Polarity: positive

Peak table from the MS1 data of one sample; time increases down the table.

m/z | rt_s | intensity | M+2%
136.967 | 428 | 3.0e0 | -
108.963 | 430 | 1.9e1 | -
153.957 | 430 | 1.5e1 | -
184.926 | 430 | 1.2e1 | -
211.427 | 430 | 1.2e1 | -
223.992 | 430 | 1.1e1 | -
100.364 | 430 | 3.6e0 | -
181.925 | 431 | 1.1e1 | -
297.865 | 431 | 7.3e0 | -
241.202 | 431 | 6.1e0 | -
303.856 | 434 | 1.1e1 | -
106.905 | 434 | 5.1e0 | -
101.396 | 434 | 4.1e0 | -
171.973 | 434 | 4.1e0 | -
110.975 | 435 | 1.5e1 | -
299.869 | 435 | 9.1e0 | -
124.960 | 436 | 1.3e1 | -
110.979 | 436 | 9.3e0 | -
128.032 | 436 | 7.1e0 | -
121.956 | 436 | 4.1e0 | -
185.923 | 437 | 1.4e1 | -
118.956 | 437 | 7.1e0 | -
135.968 | 439 | 1.7e1 | -
245.882 | 439 | 8.1e0 | -
102.007 | 441 | 5.1e0 | -
302.853 | 442 | 1.6e1 | -
144.964 | 442 | 8.1e0 | -
410.791 | 444 | 6.1e0 | -
149.988 | 445 | 5.1e0 | -
289.852 | 446 | 1.1e1 | -
211.429 | 446 | 8.1e0 | -
153.123 | 446 | 7.1e0 | -
128.033 | 446 | 6.1e0 | -
100.115 | 446 | 5.1e0 | -
126.967 | 447 | 1.4e1 | -
133.934 | 448 | 5.1e0 | -
103.961 | 449 | 1.3e1 | -
111.969 | 449 | 8.1e0 | -
391.292 | 449 | 7.1e0 | -
259.855 | 449 | 6.1e0 | -
